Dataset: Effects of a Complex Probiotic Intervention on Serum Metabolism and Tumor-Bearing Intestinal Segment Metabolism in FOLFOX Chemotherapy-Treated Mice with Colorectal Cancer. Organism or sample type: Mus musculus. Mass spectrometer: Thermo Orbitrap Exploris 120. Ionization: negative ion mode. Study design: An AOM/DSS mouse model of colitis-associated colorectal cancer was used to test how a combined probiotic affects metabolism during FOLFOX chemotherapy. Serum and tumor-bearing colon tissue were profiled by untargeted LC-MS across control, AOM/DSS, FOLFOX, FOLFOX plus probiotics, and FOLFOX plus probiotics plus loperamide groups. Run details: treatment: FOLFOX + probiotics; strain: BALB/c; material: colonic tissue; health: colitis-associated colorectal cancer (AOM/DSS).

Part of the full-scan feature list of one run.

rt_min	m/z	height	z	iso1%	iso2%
3.34	400.031	4.2e5	-	-	-
3.34	529.121	4.2e5	-	-	-
3.34	670.001	4.2e5	1	23	-
3.34	622.078	4.1e5	1	23	-
3.34	586.018	3.6e5	-	-	-
3.34	274.039	3.5e5	-	-	-
3.34	668.021	3.5e5	1	30	-
3.34	752.003	3.5e5	1	25	-
3.34	469.099	3.2e5	-	-	-
3.34	246.109	3.2e5	-	-	-
3.34	504.016	3.1e5	-	-	-
3.34	717.087	3.0e5	-	-	-
3.34	551.102	3.0e5	-	-	-
3.34	127.001	2.9e5	-	-	-
3.34	387.097	2.9e5	-	-	-
3.34	587.998	2.7e5	-	-	-
3.34	551.484	2.7e5	-	-	-
3.34	185.020	2.5e5	-	-	-
3.34	635.085	2.4e5	-	-	-
3.34	160.024	2.3e5	-	-	-
3.34	634.476	2.2e5	-	-	-
3.34	611.124	2.2e5	-	-	-
3.34	422.013	2.1e5	-	-	-
3.34	170.043	2.0e5	-	-	-
3.34	704.081	2.0e5	-	-	-
3.34	633.105	1.6e5	-	-	-
3.34	644.060	1.6e5	-	-	-
3.34	750.025	1.6e5	-	-	-
3.34	691.983	1.6e5	-	-	-
3.34	799.090	1.6e5	-	-	-
3.34	628.010	1.5e5	-	-	-
3.34	510.483	1.5e5	-	-	-
3.34	617.019	1.5e5	-	-	-
3.34	693.962	1.4e5	-	-	-
3.34	730.018	1.3e5	1	53	-
3.34	693.127	1.3e5	-	-	-
3.34	609.979	1.3e5	-	-	-
3.34	214.044	1.2e5	-	-	-
3.34	916.010	1.2e5	-	-	-
3.34	775.965	1.2e5	-	-	-
3.34	340.010	1.2e5	-	-	-
3.34	832.029	1.2e5	-	-	-
3.34	564.454	1.1e5	-	-	-
3.34	641.476	1.1e5	-	-	-
3.34	753.982	1.0e5	-	-	-
3.34	648.017	8.4e4	-	-	-
3.34	171.027	8.3e4	-	-	-
3.34	264.015	7.7e4	-	-	-
3.34	233.029	5.6e4	-	-	-
3.35	592.485	2.8e5	-	-	-
3.35	593.475	2.5e5	-	-	-
3.35	122.022	2.4e5	-	-	-
3.35	834.006	2.2e5	-	-	-
3.35	810.045	2.2e5	-	-	-
3.35	563.465	2.2e5	-	-	-
3.35	633.487	2.1e5	-	-	-
3.35	604.466	2.0e5	-	-	-
3.35	581.494	1.9e5	-	-	-
3.35	352.944	1.7e5	-	-	-
3.35	646.457	1.6e5	2	50	-
3.35	552.473	1.5e5	-	-	-
3.35	687.458	1.5e5	-	-	-
3.35	522.463	1.3e5	-	-	-
3.35	674.488	1.3e5	-	-	-
3.35	892.048	1.2e5	-	-	-
3.35	621.507	1.2e5	-	-	-
3.35	740.441	1.2e5	-	-	-
3.35	540.493	1.1e5	-	-	-
3.35	711.001	1.1e5	-	-	-
3.35	773.986	1.0e5	-	-	-
3.35	757.480	9.9e4	-	-	-
3.35	657.448	9.9e4	-	-	-
3.35	698.450	9.3e4	-	-	-
3.35	539.503	9.1e4	-	-	-
3.35	812.021	9.0e4	-	-	-
3.35	270.941	8.9e4	-	-	-
3.35	658.438	8.7e4	-	-	-
3.35	575.445	8.5e4	-	-	-
3.35	558.452	8.1e4	-	-	-
3.35	683.466	8.0e4	-	-	-
3.35	769.462	7.6e4	-	-	-
3.35	617.435	7.3e4	-	-	-
3.35	642.463	7.1e4	-	-	-
3.37	516.950	5.1e5	1	12	-
3.37	286.973	4.4e5	-	-	-
3.37	557.951	3.6e5	-	-	-
3.37	565.967	3.6e5	-	-	-
3.37	504.969	3.0e5	-	-	-
3.37	844.961	2.7e5	1	24	-
3.37	675.478	2.2e5	-	-	-
3.37	663.497	2.1e5	2	40	-
3.37	622.496	2.0e5	-	-	-
3.37	668.975	1.7e5	2	48	-
3.37	580.505	1.7e5	-	-	-
3.37	645.468	1.7e5	-	-	-
3.37	536.946	1.6e5	-	-	-
3.37	630.929	1.6e5	-	-	-
3.37	704.499	1.4e5	-	-	-
3.37	884.954	1.4e5	-	-	-
3.37	605.455	1.4e5	-	-	-
3.37	594.989	1.4e5	-	-	-
3.37	716.480	1.4e5	-	-	-
3.37	100.985	1.2e5	-	-	-
3.37	512.985	1.2e5	-	-	-
3.37	826.910	1.2e5	-	-	-
3.37	663.915	1.1e5	-	-	-
3.37	686.469	1.1e5	-	-	-
3.37	728.460	1.1e5	-	-	-
3.37	589.928	1.1e5	-	-	-
3.37	671.932	1.0e5	-	-	-
3.37	745.917	9.9e4	-	-	-
3.37	599.454	9.8e4	2	90	-
3.37	892.883	8.0e4	-	-	-
3.37	592.989	7.8e4	-	-	-
3.37	700.957	7.7e4	-	-	-
3.37	676.469	7.2e4	-	-	-
3.37	553.008	7.1e4	-	-	-
3.37	675.979	7.0e4	-	-	-
3.37	664.984	6.1e4	-	-	-
3.37	612.453	5.6e4	-	-	-
3.38	738.997	5.8e5	1	23	-
3.38	696.987	4.7e5	1	29	-
3.38	545.970	4.4e5	-	-	-
3.38	762.958	3.9e5	1	22	-
3.38	704.917	3.5e5	-	-	-
3.38	586.972	3.5e5	-	-	-
3.38	639.953	3.3e5	-	-	-
3.38	434.947	3.0e5	-	-	-
3.38	786.919	2.7e5	-	-	-
3.38	610.933	2.6e5	-	-	-
3.38	524.965	2.5e5	-	-	-
3.38	622.914	2.4e5	-	-	-
3.38	569.932	2.4e5	-	-	-
3.38	720.949	2.4e5	1	66	-
3.38	606.968	2.3e5	-	-	-
3.38	577.946	2.3e5	-	-	-
3.38	627.973	2.3e5	2	46	-
3.38	778.990	2.2e5	1	31	-
3.38	618.949	2.1e5	-	-	-
3.38	802.950	2.0e5	1	43	-
3.38	658.973	1.7e5	-	-	-
3.38	651.934	1.7e5	-	-	-
3.38	868.924	1.7e5	-	-	-
3.38	709.977	1.5e5	-	-	-
3.38	692.936	1.5e5	-	-	-
3.38	926.965	1.5e5	-	-	-
3.38	581.912	1.3e5	-	-	-
3.38	528.930	1.3e5	-	-	-
3.38	483.964	1.2e5	-	-	-
3.38	546.472	1.2e5	-	-	-
3.38	566.468	1.1e5	-	-	-
3.38	676.963	1.0e5	-	-	-
3.38	495.944	9.6e4	-	-	-
3.38	659.950	9.4e4	-	-	-
3.38	618.920	9.2e4	-	-	-
3.38	733.938	8.9e4	-	-	-
3.38	810.882	8.8e4	-	-	-
3.38	728.877	8.7e4	-	-	-
3.38	699.439	7.9e4	-	-	-
3.38	688.975	7.7e4	-	-	-
3.38	146.958	6.8e4	-	-	-
3.38	717.965	6.4e4	-	-	-
3.38	607.470	6.4e4	-	-	-
3.38	369.979	5.8e4	-	-	-
3.38	623.980	5.4e4	-	-	-
3.38	73.000	5.4e4	-	-	-
3.38	105.019	5.3e4	-	-	-
3.39	633.033	6.2e5	1	19	-
3.39	591.022	4.7e5	1	16	-
3.39	191.066	1.5e5	-	-	-
3.39	647.971	1.4e5	-	-	-
3.39	715.036	1.3e5	-	-	-
3.39	594.959	1.3e5	-	-	-
3.39	754.973	1.3e5	-	-	-
3.39	553.986	1.3e5	-	-	-
3.39	903.003	1.2e5	-	-	-
3.39	744.910	1.1e5	-	-	-
3.39	548.926	9.1e4	-	-	-
3.39	950.925	8.9e4	-	-	-
3.39	640.456	8.2e4	-	-	-
3.39	307.026	7.6e4	-	-	-
3.39	655.957	7.2e4	-	-	-
3.39	860.993	7.1e4	-	-	-
3.39	673.025	5.9e4	-	-	-
3.40	220.118	5.5e5	-	-	-
3.40	101.980	4.3e5	-	-	-
3.40	821.000	2.6e5	1	23	-
3.40	347.032	2.0e5	-	-	-
3.40	429.036	2.0e5	-	-	-
3.40	146.082	1.4e5	-	-	-
3.40	647.940	1.2e5	-	-	-
3.40	688.942	1.2e5	-	-	-
3.40	85.029	1.2e5	-	-	-
3.40	740.975	1.2e5	-	-	-
3.40	764.935	7.5e4	-	-	-
3.40	576.971	7.2e4	-	-	-
3.40	216.050	6.4e4	-	-	-
3.40	694.423	5.7e4	-	-	-
3.40	770.946	5.1e4	-	-	-
3.41	638.945	3.6e5	-	-	-
3.41	493.992	3.1e5	1	29	-
3.41	129.019	3.0e5	-	-	-
3.41	142.995	2.0e5	-	-	-
3.41	778.934	1.4e5	-	-	-
3.41	451.982	1.3e5	-	-	-
3.41	131.046	1.1e5	-	-	-
3.41	475.948	9.4e4	-	-	-
3.41	201.051	9.1e4	-	-	-
3.41	635.961	8.9e4	-	-	-
3.41	860.935	8.8e4	-	-	-
3.41	147.962	8.5e4	-	-	-
3.41	822.978	8.2e4	-	-	-
3.41	532.954	7.4e4	-	-	-
3.41	146.973	6.5e4	-	-	-
3.41	561.973	6.4e4	-	-	-
3.41	600.439	6.4e4	-	-	-
3.41	670.462	5.7e4	-	-	-
3.41	942.939	5.7e4	-	-	-
3.41	787.917	5.5e4	-	-	-
3.41	900.928	5.3e4	-	-	-
3.42	510.023	1.8e5	-	-	-
3.42	329.986	1.5e5	1	33	-
3.42	145.970	1.2e5	-	-	-
3.42	587.473	1.1e5	-	-	-
3.42	565.938	1.1e5	-	-	-
3.42	553.957	9.8e4	-	-	-
3.42	736.922	8.8e4	-	-	-
3.42	836.975	8.4e4	-	-	-
3.42	620.437	7.7e4	-	-	-
3.42	653.422	7.6e4	-	-	-
3.42	641.441	7.5e4	-	-	-
3.42	582.979	7.4e4	-	-	-
3.42	412.990	7.3e4	-	-	-
3.42	756.947	7.0e4	-	-	-
3.42	593.997	6.9e4	-	-	-
3.42	884.896	6.8e4	-	-	-
3.42	80.011	6.2e4	-	-	-
3.42	682.441	6.2e4	2	91	-
3.42	838.948	6.0e4	-	-	-
3.42	612.420	6.0e4	-	-	-
3.42	671.901	5.7e4	-	-	-
3.42	512.957	5.6e4	-	-	-
3.42	648.929	5.4e4	-	-	-
3.42	595.943	5.1e4	-	-	-
3.42	444.986	5.0e4	-	-	-
3.42	588.459	5.0e4	-	-	-
3.43	249.996	3.0e5	-	-	-
3.43	696.929	2.2e5	-	-	-
3.43	585.933	1.1e5	-	-	-
3.43	626.937	9.9e4	-	-	-
3.43	614.956	9.4e4	-	-	-
3.43	544.935	9.2e4	-	-	-
3.43	674.944	8.5e4	-	-	-
3.43	712.902	8.1e4	-	-	-
3.43	259.129	6.4e4	-	-	-
3.43	629.460	5.5e4	-	-	-
3.43	110.024	5.2e4	-	-	-
3.44	204.970	3.2e5	-	-	-
3.44	413.960	2.2e5	-	-	-
3.44	635.000	1.8e5	-	-	-
3.44	511.994	1.6e5	-	-	-
3.44	532.925	1.5e5	-	-	-
3.44	556.942	1.4e5	-	-	-
3.44	202.083	1.4e5	-	-	-
3.44	799.006	1.2e5	1	46	-
3.44	573.954	1.1e5	-	-	-
3.44	450.922	7.7e4	-	-	-
3.44	630.902	7.5e4	-	-	-
3.44	597.915	6.1e4	-	-	-
3.44	468.944	6.0e4	-	-	-
3.44	257.238	5.3e4	-	-	-
3.44	133.106	5.2e4	-	-	-
3.44	548.898	5.0e4	-	-	-
3.45	548.955	3.0e5	-	-	-
3.45	466.952	3.0e5	-	-	-
3.45	630.958	2.7e5	-	-	-
3.45	384.950	2.3e5	-	-	-
3.45	614.929	1.9e5	-	-	-
3.45	331.958	1.8e5	-	-	-
3.45	717.004	1.4e5	-	-	-
3.45	535.955	1.3e5	-	-	-
3.45	453.953	1.2e5	-	-	-
3.45	227.066	1.1e5	-	-	-
3.45	659.972	1.1e5	-	-	-
3.45	638.890	9.5e4	-	-	-
3.45	550.947	9.4e4	-	-	-
3.45	720.889	8.0e4	-	-	-
3.45	794.963	7.0e4	-	-	-
3.45	881.008	6.6e4	-	-	-
3.45	896.984	5.7e4	-	-	-
3.45	572.916	5.4e4	-	-	-
3.45	683.931	5.2e4	-	-	-
3.46	508.963	5.4e5	1	15	10
3.46	495.963	2.6e5	-	-	-
3.46	650.976	1.7e5	1	39	-
3.46	712.962	1.4e5	-	-	-
3.46	309.039	1.1e5	-	-	-
3.46	617.958	9.6e4	-	-	-
3.46	341.108	9.1e4	-	-	-
3.46	632.952	8.1e4	-	-	-
3.46	531.035	6.5e4	-	-	-
3.46	714.956	6.3e4	-	-	-
3.46	241.093	5.3e4	-	-	-
3.48	590.965	6.5e5	1	15	-
3.48	389.999	4.7e5	1	9	-
3.48	672.969	3.8e5	1	17	-
3.48	360.988	3.8e5	-	-	-
3.48	472.002	3.5e5	-	-	-
3.48	402.999	3.3e5	-	-	-
3.48	529.036	3.2e5	-	-	-
3.48	485.001	3.1e5	-	-	-
3.48	524.994	2.7e5	-	-	-
3.48	429.992	2.5e5	-	-	-
3.48	577.968	2.2e5	-	-	-
3.48	554.006	1.6e5	-	-	-
3.48	552.996	1.6e5	-	-	-
3.48	567.005	1.5e5	-	-	-
3.48	649.009	1.5e5	-	-	-
3.48	627.015	1.5e5	1	26	-
3.48	232.093	1.4e5	-	-	-
3.48	732.979	1.4e5	-	-	-
3.48	116.972	1.4e5	-	-	-
3.48	524.937	1.3e5	-	-	-
3.48	636.007	1.1e5	-	-	-
3.48	606.996	9.5e4	-	-	-
3.48	487.976	9.2e4	-	-	-
3.48	265.986	7.9e4	-	-	-
3.48	675.944	7.0e4	-	-	-
3.48	362.980	6.9e4	-	-	-
3.48	532.011	5.9e4	-	-	-
3.48	392.974	5.3e4	-	-	-
3.48	443.994	5.1e4	-	-	-
3.49	426.960	4.9e5	-	-	-
3.49	305.044	2.1e5	-	-	-
3.49	249.955	1.1e5	-	-	-
3.49	593.941	1.0e5	-	-	-
3.49	814.982	9.1e4	-	-	-
3.49	486.972	7.9e4	-	-	-
3.49	569.979	6.8e4	-	-	-
3.49	718.005	6.7e4	-	-	-
3.49	146.972	6.5e4	-	-	-
3.49	610.967	6.3e4	-	-	-
3.49	646.931	5.9e4	-	-	-
3.49	564.929	5.8e4	-	-	-
3.49	119.946	5.2e4	-	-	-
3.50	344.957	5.2e5	-	-	-
3.50	194.905	3.1e5	-	-	-
3.50	347.989	2.3e5	-	-	-
3.50	611.039	1.3e5	1	37	-
3.50	161.056	9.1e4	-	-	-
3.50	528.965	9.0e4	-	-	-
3.50	187.035	8.6e4	-	-	-
3.50	371.950	6.0e4	-	-	-
3.51	442.991	4.4e5	-	-	-
3.51	200.053	1.6e5	-	-	-
3.51	511.937	1.4e5	-	-	-
3.51	429.934	1.0e5	-	-	-
3.51	530.038	9.5e4	-	-	-
3.51	421.000	6.3e4	-	-	-
3.51	527.969	6.3e4	-	-	-
3.51	551.930	5.8e4	-	-	-
3.51	469.927	5.6e4	-	-	-
3.51	272.882	5.0e4	-	-	-
3.52	150.030	6.0e5	-	-	-
3.52	365.030	4.9e5	1	25	-
3.52	447.033	4.6e5	1	26	17
3.52	545.012	2.7e5	1	20	-
3.52	203.028	2.7e5	-	-	-
3.52	105.037	2.2e5	-	-	-
3.52	307.996	1.6e5	-	-	-
3.52	568.973	1.5e5	-	-	-
3.52	301.043	1.3e5	-	-	-
3.52	218.077	1.2e5	-	-	-
3.52	248.998	1.1e5	-	-	-
3.52	331.001	7.2e4	-	-	-
3.52	666.951	5.8e4	-	-	-
3.52	86.024	5.7e4	-	-	-
3.53	364.960	1.6e5	-	-	-
3.53	228.098	5.0e4	-	-	-
3.55	225.994	1.5e5	-	-	-
3.55	148.970	1.4e5	-	-	-
3.55	320.055	1.3e5	-	-	-
3.55	202.083	1.2e5	-	-	-
3.55	446.963	1.2e5	-	-	-
3.55	299.100	1.1e5	-	-	-
3.56	278.985	1.3e5	-	-	-
3.56	445.966	1.2e5	-	-	-
3.56	442.934	9.2e4	-	-	-
3.56	347.931	8.7e4	-	-	-
3.57	262.954	4.7e5	-	-	-
3.57	463.010	3.6e5	1	16	-
3.57	220.944	1.4e5	-	-	-
3.57	450.008	7.5e4	-	-	-
3.57	584.949	6.6e4	-	-	-
3.57	482.926	6.6e4	-	-	-
3.57	458.965	6.5e4	-	-	-
3.58	381.007	3.9e5	1	12	-
3.58	259.104	1.9e5	-	-	-
3.58	363.963	8.9e4	-	-	-
3.58	245.088	8.1e4	-	-	-
